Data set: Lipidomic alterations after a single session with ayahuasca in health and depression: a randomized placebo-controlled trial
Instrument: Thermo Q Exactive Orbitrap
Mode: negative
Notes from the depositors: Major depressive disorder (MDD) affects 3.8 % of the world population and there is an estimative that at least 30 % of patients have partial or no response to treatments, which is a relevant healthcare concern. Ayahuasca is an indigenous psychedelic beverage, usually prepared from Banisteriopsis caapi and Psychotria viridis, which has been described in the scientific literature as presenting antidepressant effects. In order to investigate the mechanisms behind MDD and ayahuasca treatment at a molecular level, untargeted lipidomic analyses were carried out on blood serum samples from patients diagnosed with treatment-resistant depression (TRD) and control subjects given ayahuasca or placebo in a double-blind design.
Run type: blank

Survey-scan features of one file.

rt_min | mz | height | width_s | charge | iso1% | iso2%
1.06 | 256.9579 | 2.0e5 | 33 | - | - | -
1.06 | 316.9243 | 1.9e5 | 22 | - | - | -
1.06 | 181.0094 | 1.7e5 | 29 | - | - | -
1.06 | 514.3246 | 1.5e5 | 4 | - | - | -
1.06 | 357.1555 | 9.2e4 | 10 | - | - | -
1.06 | 257.0520 | 7.8e4 | 55 | - | - | -
1.06 | 433.2080 | 7.6e4 | 15 | - | - | -
1.06 | 401.2180 | 7.3e4 | 133 | - | - | -
1.06 | 415.2337 | 6.8e4 | 19 | - | - | -
1.06 | 113.0244 | 6.3e4 | 8 | - | - | -
1.06 | 154.0147 | 6.1e4 | 13 | - | - | -
1.06 | 131.0350 | 6.1e4 | 10 | - | - | -
1.07 | 453.1687 | 2.6e5 | 10 | - | - | -
1.07 | 463.3027 | 2.2e5 | 5 | - | - | -
1.07 | 312.1722 | 2.0e5 | 9 | - | - | -
1.07 | 480.1877 | 1.7e5 | 6 | - | - | -
1.07 | 373.0105 | 1.2e5 | 23 | - | - | -
1.07 | 331.1762 | 6.1e4 | 21 | - | - | -
1.07 | 140.9996 | 6.0e4 | 18 | - | - | -
1.07 | 127.8973 | 5.9e4 | 24 | - | - | -
1.08 | 463.1978 | 1.2e5 | 4 | - | - | -
1.08 | 240.9454 | 1.2e5 | 15 | - | - | -
1.08 | 487.3057 | 9.1e4 | 4 | - | - | -
1.08 | 225.1131 | 8.1e4 | 24 | - | - | -
1.08 | 396.1461 | 8.0e4 | 13 | - | - | -
1.08 | 452.0725 | 6.5e4 | 36 | - | - | -
1.08 | 215.1652 | 6.3e4 | 21 | - | - | -
1.09 | 346.2085 | 1.4e5 | 7 | - | - | -
1.09 | 534.8204 | 1.0e5 | 46 | - | - | -
1.09 | 375.1662 | 8.9e4 | 24 | - | - | -
1.09 | 431.2286 | 7.2e4 | 38 | - | - | -
1.11 | 769.3365 | 1.7e5 | 6 | - | - | -
1.11 | 125.8999 | 1.1e5 | 16 | - | - | -
1.11 | 334.9929 | 1.1e5 | 64 | - | - | -
1.11 | 229.1443 | 8.7e4 | 11 | - | - | -
1.12 | 144.0277 | 1.7e5 | 21 | - | - | -
1.12 | 475.8537 | 8.5e4 | 22 | - | - | -
1.12 | 459.2828 | 6.9e4 | 3 | - | - | -
1.12 | 275.9712 | 6.4e4 | 21 | - | - | -
1.13 | 796.3557 | 3.0e5 | 6 | 1 | 39 | -
1.13 | 327.0005 | 8.6e4 | 39 | - | - | -
1.13 | 175.9539 | 7.0e4 | 11 | - | - | -
1.13 | 183.0047 | 6.0e4 | 18 | - | - | -
1.14 | 519.2234 | 2.5e5 | 5 | 1 | 33 | -
1.14 | 194.9399 | 1.5e5 | 51 | - | - | -
1.14 | 491.2287 | 8.6e4 | 7 | - | - | -
1.14 | 770.3390 | 8.5e4 | 4 | 1 | 69 | -
1.14 | 442.2656 | 5.9e4 | 10 | - | - | -
1.16 | 164.0717 | 6.3e4 | 10 | - | - | -
1.17 | 490.2884 | 1.0e5 | 4 | - | - | -
1.17 | 474.9080 | 8.7e4 | 39 | - | - | -
1.17 | 516.8096 | 6.6e4 | 22 | - | - | -
1.17 | 321.2201 | 6.6e4 | 3 | - | - | -
1.18 | 259.1552 | 7.2e4 | 40 | - | - | -
1.18 | 154.9951 | 6.6e4 | 10 | - | - | -
1.19 | 487.3134 | 1.6e5 | 4 | - | - | -
1.19 | 467.3118 | 1.4e5 | 12 | - | - | -
1.19 | 146.9599 | 1.3e5 | 21 | - | - | -
1.19 | 835.3912 | 1.2e5 | 6 | 1 | 60 | -
1.19 | 410.1622 | 1.1e5 | 8 | - | - | -
1.20 | 407.1872 | 8.3e4 | 10 | - | - | -
1.20 | 392.8510 | 6.1e4 | 13 | - | - | -
1.22 | 326.1877 | 1.9e5 | 13 | - | - | -
1.22 | 327.1808 | 8.1e4 | 35 | - | - | -
1.22 | 376.9439 | 6.1e4 | 10 | - | - | -
1.22 | 255.1239 | 6.0e4 | 9 | - | - | -
1.23 | 199.0527 | 6.1e4 | 51 | - | - | -
1.24 | 477.2497 | 9.2e4 | 4 | - | - | -
1.25 | 722.3185 | 2.5e5 | 5 | 1 | 63 | -
1.25 | 406.9362 | 6.6e4 | 56 | - | - | -
1.25 | 374.9487 | 6.4e4 | 91 | - | - | -
1.27 | 695.2989 | 1.3e5 | 5 | 1 | 47 | -
1.27 | 452.8724 | 8.1e4 | 19 | - | - | -
1.27 | 243.1601 | 6.2e4 | 20 | - | - | -
1.29 | 172.9655 | 9.2e4 | 14 | - | - | -
1.29 | 227.0924 | 6.7e4 | 16 | - | - | -
1.29 | 470.8282 | 6.2e4 | 17 | - | - | -
1.29 | 375.2024 | 5.9e4 | 22 | - | - | -
1.30 | 360.8789 | 6.0e4 | 6 | - | - | -
1.30 | 141.0336 | 5.9e4 | 19 | - | - | -
1.32 | 282.2521 | 9.4e4 | 7 | - | - | -
1.33 | 631.3916 | 1.2e5 | 5 | - | - | -
1.33 | 300.0095 | 6.9e4 | 112 | - | - | -
1.33 | 301.1658 | 6.0e4 | 32 | - | - | -
1.34 | 125.9001 | 9.3e4 | 21 | - | - | -
1.34 | 416.8841 | 6.9e4 | 10 | - | - | -
1.34 | 146.9740 | 5.9e4 | 32 | - | - | -
1.34 | 193.0869 | 5.9e4 | 27 | - | - | -
1.35 | 376.8912 | 1.1e5 | 30 | - | - | -
1.37 | 141.0628 | 1.6e5 | 10 | - | - | -
1.37 | 136.9360 | 8.0e4 | 33 | - | - | -
1.37 | 374.9198 | 7.3e4 | 14 | - | - | -
1.37 | 285.2072 | 6.8e4 | 6 | - | - | -
1.37 | 175.9542 | 6.5e4 | 20 | - | - | -
1.38 | 270.9351 | 1.7e5 | 24 | - | - | -
1.38 | 144.0277 | 1.6e5 | 7 | - | - | -
1.38 | 231.0874 | 6.0e4 | 22 | - | - | -
1.39 | 330.9018 | 2.1e5 | 17 | - | - | -
1.39 | 412.9048 | 2.0e5 | 12 | 1 | 20 | 29
1.39 | 761.3545 | 1.1e5 | 4 | - | - | -
1.39 | 408.8791 | 9.1e4 | 12 | - | - | -
1.39 | 434.8866 | 7.6e4 | 17 | - | - | -
1.39 | 225.1497 | 6.4e4 | 47 | - | - | -
1.40 | 320.9971 | 2.6e5 | 19 | - | - | -
1.40 | 352.9381 | 1.5e5 | 21 | - | - | -
1.40 | 403.0000 | 1.3e5 | 13 | - | - | -
1.40 | 162.9398 | 1.1e5 | 13 | - | - | -
1.40 | 494.9079 | 7.4e4 | 22 | - | - | -
1.41 | 144.0277 | 1.7e5 | 10 | - | - | -
1.41 | 142.9751 | 1.4e5 | 19 | - | - | -
1.41 | 625.1640 | 9.4e4 | 4 | - | - | -
1.41 | 172.9501 | 8.8e4 | 21 | - | - | -
1.41 | 572.8296 | 5.8e4 | 10 | - | - | -
1.41 | 512.8640 | 5.8e4 | 7 | - | - | -
1.43 | 238.9940 | 2.0e5 | 14 | - | - | -
1.43 | 533.2757 | 1.6e5 | 5 | - | - | -
1.44 | 430.8608 | 1.4e5 | 18 | - | - | -
1.44 | 689.1769 | 1.1e5 | 5 | - | - | -
1.44 | 125.9002 | 9.7e4 | 8 | - | - | -
1.44 | 490.8280 | 7.4e4 | 13 | - | - | -
1.44 | 214.1894 | 6.2e4 | 16 | - | - | -
1.45 | 434.9410 | 7.3e4 | 11 | - | - | -
1.45 | 336.8938 | 6.5e4 | 3 | - | - | -
1.46 | 397.2053 | 1.5e5 | 6 | - | - | -
1.46 | 390.8687 | 6.3e4 | 4 | - | - | -
1.48 | 753.1888 | 8.8e4 | 4 | - | - | -
1.48 | 468.3078 | 8.3e4 | 50 | - | - | -
1.48 | 1077.5210 | 7.2e4 | 7 | - | - | -
1.50 | 549.2950 | 1.4e5 | 4 | - | - | -
1.50 | 254.9067 | 9.9e4 | 116 | - | - | -
1.50 | 172.9505 | 8.5e4 | 38 | - | - | -
1.53 | 259.1188 | 7.4e4 | 129 | - | - | -
1.53 | 357.1919 | 6.5e4 | 90 | - | - | -
1.53 | 817.2022 | 6.2e4 | 4 | - | - | -
1.54 | 431.1836 | 1.1e5 | 4 | - | - | -
1.54 | 499.1715 | 1.1e5 | 4 | - | - | -
1.54 | 125.8998 | 7.0e4 | 7 | - | - | -
1.54 | 257.2395 | 6.4e4 | 9 | - | - | -
1.54 | 376.9436 | 5.9e4 | 6 | - | - | -
1.55 | 141.0117 | 2.9e5 | 20 | - | - | -
1.55 | 141.0263 | 9.6e4 | 24 | - | - | -
1.55 | 350.8504 | 6.4e4 | 4 | - | - | -
1.55 | 345.1556 | 6.0e4 | 21 | - | - | -
1.55 | 165.0557 | 6.0e4 | 11 | - | - | -
1.56 | 146.9604 | 1.2e5 | 34 | - | - | -
1.58 | 233.1034 | 3.7e5 | 5 | - | - | -
1.58 | 293.1248 | 1.5e5 | 4 | - | - | -
1.59 | 127.0765 | 6.5e4 | 29 | - | - | -
1.59 | 382.9415 | 5.9e4 | 7 | - | - | -
1.60 | 141.0114 | 2.9e5 | 15 | - | - | -
1.61 | 144.0277 | 1.6e5 | 7 | - | - | -
1.61 | 389.1821 | 6.0e4 | 27 | - | - | -
1.69 | 290.8836 | 6.4e4 | 33 | - | - | -
1.70 | 149.0607 | 7.6e4 | 30 | - | - | -
1.70 | 213.1134 | 6.3e4 | 34 | - | - | -
1.71 | 412.8741 | 6.7e4 | 9 | - | - | -
1.71 | 284.9906 | 6.6e4 | 22 | - | - | -
1.72 | 125.0432 | 2.8e5 | 7 | - | - | -
1.72 | 147.9630 | 1.6e5 | 159 | - | - | -
1.72 | 146.9604 | 1.2e5 | 27 | - | - | -
1.72 | 753.1892 | 7.0e4 | 8 | - | - | -
1.72 | 283.1916 | 6.8e4 | 21 | - | - | -
1.72 | 364.9285 | 6.3e4 | 41 | - | - | -
1.74 | 130.9922 | 2.9e5 | 7 | - | - | -
1.74 | 131.0349 | 6.7e4 | 20 | - | - | -
1.74 | 817.2007 | 6.5e4 | 8 | - | - | -
1.74 | 371.1703 | 6.2e4 | 6 | - | - | -
1.74 | 489.2482 | 6.0e4 | 7 | - | - | -
1.74 | 334.9384 | 5.9e4 | 10 | - | - | -
1.74 | 146.9186 | 5.8e4 | 13 | - | - | -
1.75 | 172.9655 | 9.1e4 | 20 | - | - | -
1.75 | 251.1482 | 8.1e4 | 171 | - | - | -
1.75 | 211.9313 | 6.7e4 | 24 | - | - | -
1.75 | 398.9273 | 6.3e4 | 7 | - | - | -
1.76 | 141.0112 | 2.9e5 | 20 | - | - | -
1.76 | 376.9439 | 5.9e4 | 16 | - | - | -
1.79 | 381.0330 | 6.0e4 | 8 | - | - | -
1.79 | 290.9059 | 5.9e4 | 16 | - | - | -
1.80 | 259.1553 | 5.9e4 | 17 | - | - | -
1.81 | 254.9496 | 6.3e4 | 45 | - | - | -
1.81 | 193.0869 | 5.9e4 | 24 | - | - | -
1.85 | 469.8853 | 1.4e5 | 17 | 1 | 36 | -
1.85 | 182.9886 | 7.4e4 | 7 | - | - | -
1.85 | 134.8652 | 5.9e4 | 4 | - | - | -
1.86 | 295.1192 | 1.9e5 | 5 | - | - | -
1.87 | 516.8093 | 6.1e4 | 14 | - | - | -
1.87 | 355.1400 | 5.8e4 | 4 | - | - | -
1.88 | 148.9701 | 2.6e5 | 163 | - | - | -
1.88 | 372.8859 | 6.1e4 | 12 | - | - | -
1.90 | 121.9441 | 3.6e5 | 167 | - | - | -
1.90 | 197.9632 | 2.0e5 | 9 | - | - | -
1.90 | 142.9098 | 8.1e4 | 47 | - | - | -
1.90 | 327.0004 | 6.4e4 | 22 | - | - | -
1.91 | 358.9455 | 2.5e5 | 7 | - | - | -
1.91 | 418.9129 | 2.5e5 | 9 | - | - | -
1.91 | 118.9695 | 1.9e5 | 93 | - | - | -
1.91 | 291.0076 | 1.9e5 | 6 | - | - | -
1.91 | 478.9340 | 1.8e5 | 10 | - | - | -
1.91 | 418.9671 | 1.8e5 | 9 | - | - | -
1.91 | 144.0278 | 1.8e5 | 19 | - | - | -
1.91 | 469.0290 | 1.3e5 | 4 | - | - | -
1.91 | 440.9492 | 1.3e5 | 4 | - | - | -
1.91 | 373.0105 | 9.8e4 | 5 | - | - | -
1.91 | 231.9435 | 7.2e4 | 36 | - | - | -
1.91 | 382.9153 | 7.1e4 | 27 | - | - | -
1.91 | 616.8224 | 6.8e4 | 3 | - | - | -
1.91 | 475.8535 | 6.7e4 | 15 | - | - | -
1.91 | 227.0926 | 6.7e4 | 19 | - | - | -
1.91 | 337.2362 | 6.4e4 | 4 | - | - | -
1.91 | 416.8842 | 6.1e4 | 28 | - | - | -
1.91 | 374.9198 | 6.0e4 | 10 | - | - | -
1.91 | 225.0245 | 6.0e4 | 3 | - | - | -
1.91 | 197.0203 | 6.0e4 | 7 | - | - | -
1.92 | 230.0282 | 1.1e5 | 9 | - | - | -
1.92 | 154.0146 | 6.2e4 | 31 | - | - | -
1.92 | 463.0127 | 5.9e4 | 14 | - | - | -
1.92 | 231.0873 | 5.9e4 | 9 | - | - | -
1.93 | 146.9605 | 1.4e5 | 25 | - | - | -
1.93 | 500.9161 | 7.6e4 | 7 | - | - | -
1.93 | 381.2105 | 7.6e4 | 3 | - | - | -
1.93 | 146.9185 | 6.8e4 | 12 | - | - | -
1.93 | 398.9273 | 6.4e4 | 6 | - | - | -
1.93 | 456.8431 | 6.0e4 | 39 | - | - | -
1.95 | 140.9715 | 2.0e5 | 9 | - | - | -
1.95 | 146.9720 | 1.5e5 | 279 | - | - | -
1.95 | 192.9586 | 6.0e4 | 13 | - | - | -
1.96 | 125.9001 | 8.9e4 | 31 | - | - | -
1.96 | 537.3466 | 7.4e4 | 54 | - | - | -
1.96 | 267.2330 | 6.5e4 | 6 | - | - | -
1.97 | 231.1754 | 1.1e5 | 4 | - | - | -
1.97 | 141.0266 | 9.3e4 | 10 | - | - | -
1.98 | 275.9713 | 6.7e4 | 105 | - | - | -
1.98 | 154.9951 | 6.6e4 | 17 | - | - | -
1.98 | 387.2026 | 6.4e4 | 81 | - | - | -
2.00 | 172.9504 | 8.7e4 | 29 | - | - | -
2.00 | 155.0082 | 5.8e4 | 13 | - | - | -
2.01 | 415.2337 | 7.5e4 | 62 | - | - | -
2.01 | 183.0047 | 7.0e4 | 91 | - | - | -
2.02 | 253.1445 | 6.2e4 | 38 | - | - | -
2.02 | 315.1812 | 6.0e4 | 16 | - | - | -
2.03 | 356.9763 | 8.6e4 | 15 | - | - | -
2.05 | 247.1701 | 1.0e5 | 5 | - | - | -
2.05 | 172.9655 | 8.8e4 | 16 | - | - | -
2.05 | 290.1691 | 6.0e4 | 10 | - | - | -
2.05 | 303.1450 | 5.9e4 | 57 | - | - | -
2.08 | 801.4761 | 2.7e5 | 6 | 1 | 50 | -
2.08 | 255.1239 | 6.4e4 | 82 | - | - | -
2.10 | 431.2285 | 6.4e4 | 41 | - | - | -
2.12 | 300.9122 | 8.3e4 | 43 | - | - | -
2.12 | 259.1552 | 6.0e4 | 9 | - | - | -
2.13 | 145.0870 | 8.8e4 | 15 | - | - | -
2.13 | 243.1601 | 6.3e4 | 98 | - | - | -
2.14 | 172.9517 | 7.4e4 | 7 | - | - | -
2.14 | 516.8093 | 6.2e4 | 30 | - | - | -
2.14 | 175.9542 | 5.8e4 | 64 | - | - | -
2.16 | 293.9456 | 9.2e4 | 42 | - | - | -
2.16 | 125.9000 | 9.1e4 | 22 | - | - | -
2.16 | 231.0874 | 6.5e4 | 39 | - | - | -
2.17 | 343.1760 | 6.5e4 | 38 | - | - | -
2.21 | 182.9886 | 6.0e4 | 11 | - | - | -
2.22 | 436.8584 | 8.7e4 | 30 | - | - | -
2.22 | 290.8835 | 6.7e4 | 26 | - | - | -
2.23 | 141.0114 | 2.7e5 | 37 | - | - | -
2.23 | 594.7867 | 6.5e4 | 8 | - | - | -
2.24 | 172.9655 | 8.3e4 | 9 | - | - | -
2.26 | 165.0193 | 6.7e4 | 22 | - | - | -
2.26 | 153.0922 | 5.9e4 | 11 | - | - | -
2.27 | 360.8790 | 7.2e4 | 25 | - | - | -
2.27 | 239.0955 | 5.9e4 | 13 | - | - | -
2.29 | 589.3383 | 6.6e4 | 5 | - | - | -
2.29 | 163.0765 | 6.2e4 | 42 | - | - | -
2.29 | 137.0608 | 6.2e4 | 56 | - | - | -
2.32 | 146.9602 | 1.1e5 | 24 | - | - | -
2.32 | 141.0263 | 7.3e4 | 27 | - | - | -
2.32 | 267.2329 | 6.3e4 | 17 | - | - | -
2.34 | 279.9178 | 1.5e5 | 8 | - | - | -
2.34 | 128.0047 | 6.6e4 | 55 | - | - | -
2.37 | 134.8653 | 6.8e4 | 28 | - | - | -
2.38 | 406.9361 | 8.4e4 | 27 | - | - | -
2.38 | 265.1479 | 6.7e4 | 76 | - | - | -
2.39 | 140.9723 | 1.3e5 | 5 | - | - | -
2.40 | 257.1032 | 7.4e4 | 79 | - | - | -
2.40 | 275.1502 | 6.2e4 | 37 | - | - | -
2.44 | 235.9210 | 6.9e4 | 90 | - | - | -
2.44 | 345.1554 | 6.8e4 | 45 | - | - | -
2.44 | 238.9940 | 6.5e4 | 40 | - | - | -
2.45 | 141.0626 | 1.3e5 | 7 | - | - | -
2.45 | 314.8734 | 1.1e5 | 86 | - | - | -
2.45 | 167.0713 | 6.1e4 | 106 | - | - | -
2.47 | 141.0124 | 1.7e5 | 4 | - | - | -
2.49 | 146.9604 | 1.2e5 | 22 | - | - | -
2.50 | 140.9714 | 1.3e5 | 4 | - | - | -
2.50 | 494.8282 | 1.1e5 | 74 | - | - | -
2.50 | 431.2285 | 6.0e4 | 27 | - | - | -
2.52 | 172.9656 | 9.2e4 | 53 | - | - | -
2.52 | 155.0082 | 6.8e4 | 19 | - | - | -
2.53 | 350.8501 | 7.9e4 | 45 | - | - | -
2.53 | 113.0245 | 6.9e4 | 86 | - | - | -
2.53 | 444.8638 | 6.4e4 | 42 | - | - | -
2.54 | 382.9416 | 6.0e4 | 16 | - | - | -
2.55 | 172.9502 | 8.5e4 | 39 | - | - | -
2.55 | 261.1343 | 7.4e4 | 8 | - | - | -
2.59 | 214.9686 | 7.4e4 | 72 | - | - | -
2.59 | 154.9951 | 6.8e4 | 22 | - | - | -
2.59 | 169.1234 | 6.5e4 | 11 | - | - | -
2.60 | 550.7691 | 6.1e4 | 42 | - | - | -
2.64 | 512.8385 | 1.4e5 | 57 | - | - | -
2.65 | 470.8281 | 8.6e4 | 45 | - | - | -
2.65 | 172.9502 | 8.1e4 | 38 | - | - | -
2.66 | 141.0113 | 2.5e5 | 13 | - | - | -
2.66 | 131.0350 | 6.9e4 | 79 | - | - | -
2.68 | 537.3467 | 8.7e4 | 47 | - | - | -
2.69 | 376.9439 | 6.3e4 | 31 | - | - | -
2.70 | 144.0278 | 9.3e4 | 31 | - | - | -
2.71 | 146.9602 | 1.2e5 | 27 | - | - | -
2.71 | 116.0798 | 6.6e4 | 130 | - | - | -
2.73 | 140.9721 | 1.2e5 | 15 | - | - | -
2.73 | 255.1239 | 6.8e4 | 10 | - | - | -
2.73 | 259.1552 | 5.8e4 | 65 | - | - | -
2.74 | 165.0193 | 7.4e4 | 34 | - | - | -
2.75 | 205.1598 | 3.5e5 | 6 | - | - | -
2.75 | 431.8350 | 6.1e4 | 62 | - | - | -
2.76 | 508.8126 | 1.2e5 | 73 | - | - | -
2.76 | 142.9751 | 6.4e4 | 13 | - | - | -
2.76 | 357.1918 | 6.2e4 | 14 | - | - | -
2.78 | 431.3015 | 1.0e5 | 9 | - | - | -
2.78 | 452.8726 | 8.4e4 | 91 | - | - | -
2.79 | 125.9002 | 7.2e4 | 28 | - | - | -
2.80 | 213.0769 | 5.9e4 | 8 | - | - | -
2.81 | 141.0116 | 2.5e5 | 16 | - | - | -
2.81 | 351.2206 | 5.9e4 | 4 | - | - | -
2.84 | 294.8883 | 2.5e5 | 150 | - | - | -
2.84 | 141.0626 | 1.1e5 | 7 | - | - | -
2.84 | 229.1444 | 7.3e4 | 70 | - | - | -
2.86 | 279.9180 | 1.5e5 | 6 | - | - | -
2.86 | 403.1972 | 6.0e4 | 24 | - | - | -
2.89 | 352.8570 | 6.9e4 | 74 | - | - | -
2.89 | 229.1081 | 6.5e4 | 39 | - | - | -
2.89 | 117.0194 | 6.1e4 | 75 | - | - | -
2.91 | 155.0082 | 5.8e4 | 12 | - | - | -
2.92 | 372.8652 | 1.6e5 | 67 | - | - | -
2.92 | 572.8055 | 1.4e5 | 77 | 1 | 44 | -
2.92 | 141.0262 | 8.5e4 | 28 | - | - | -
2.94 | 146.9607 | 1.1e5 | 22 | - | - | -
2.96 | 392.8509 | 6.2e4 | 77 | - | - | -
2.97 | 141.0114 | 2.4e5 | 20 | - | - | -
2.99 | 337.2363 | 6.1e4 | 15 | - | - | -
3.00 | 430.8355 | 1.6e5 | 89 | - | - | -
3.00 | 140.9727 | 1.2e5 | 10 | - | - | -
3.01 | 294.9426 | 7.6e4 | 36 | - | - | -
3.02 | 125.9001 | 7.3e4 | 10 | - | - | -
3.05 | 213.1134 | 6.5e4 | 68 | - | - | -
3.06 | 237.9504 | 1.1e5 | 95 | - | - | -
3.06 | 371.1705 | 6.7e4 | 19 | - | - | -
3.06 | 227.0925 | 6.3e4 | 24 | - | - | -
3.07 | 448.8462 | 1.0e5 | 87 | - | - | -
3.07 | 258.9163 | 5.9e4 | 24 | - | - | -
3.10 | 141.0116 | 2.6e5 | 21 | - | - | -
3.10 | 452.2943 | 7.2e4 | 70 | - | - | -
3.10 | 123.0564 | 6.9e4 | 125 | - | - | -
3.10 | 286.9509 | 6.1e4 | 68 | - | - | -
3.11 | 172.9656 | 7.3e4 | 7 | - | - | -
3.11 | 367.8857 | 6.4e4 | 53 | - | - | -
3.12 | 172.1061 | 8.0e4 | 34 | - | - | -
3.12 | 231.0873 | 7.0e4 | 41 | - | - | -
3.14 | 337.1428 | 2.1e5 | 5 | - | - | -
3.15 | 347.1715 | 2.4e5 | 6 | 1 | 25 | -
3.15 | 141.0626 | 1.1e5 | 7 | - | - | -
3.16 | 348.2756 | 1.5e5 | 24 | - | - | -
3.16 | 406.9362 | 9.5e4 | 53 | - | - | -
3.17 | 142.0121 | 1.0e5 | 23 | - | - | -
3.17 | 212.9285 | 7.5e4 | 33 | - | - | -
3.17 | 519.2797 | 6.2e4 | 47 | - | - | -
3.17 | 387.2026 | 6.1e4 | 34 | - | - | -
3.17 | 285.1346 | 5.8e4 | 12 | - | - | -
3.17 | 381.0327 | 5.8e4 | 13 | - | - | -
3.18 | 274.8795 | 7.8e4 | 52 | - | - | -
3.20 | 470.8851 | 8.1e4 | 119 | - | - | -
3.20 | 478.9337 | 6.4e4 | 6 | - | - | -
3.21 | 149.0094 | 6.0e4 | 20 | - | - | -
3.22 | 125.9000 | 1.0e5 | 19 | - | - | -
3.22 | 131.0614 | 6.9e4 | 46 | - | - | -
3.22 | 197.1183 | 6.4e4 | 63 | - | - | -
3.23 | 550.8395 | 1.0e5 | 17 | - | - | -
3.23 | 375.1661 | 6.4e4 | 16 | - | - | -
3.23 | 333.1556 | 6.1e4 | 13 | - | - | -
3.26 | 141.0114 | 2.5e5 | 17 | - | - | -
3.26 | 272.9228 | 6.5e4 | 12 | - | - | -
3.27 | 538.9984 | 1.9e5 | 30 | - | - | -
3.27 | 365.8886 | 1.5e5 | 101 | - | - | -
3.27 | 146.9599 | 1.3e5 | 33 | - | - | -
3.27 | 490.8733 | 1.2e5 | 46 | - | - | -
3.27 | 472.9168 | 9.8e4 | 26 | - | - | -
3.27 | 510.9183 | 6.3e4 | 5 | - | - | -
3.27 | 343.1760 | 6.1e4 | 33 | - | - | -
3.27 | 163.0765 | 6.0e4 | 16 | - | - | -
3.28 | 348.8756 | 1.9e5 | 91 | - | - | -
3.28 | 217.0890 | 1.7e5 | 10 | - | - | -
3.28 | 125.9001 | 1.3e5 | 32 | - | - | -
3.28 | 519.2401 | 7.4e4 | 74 | - | - | -
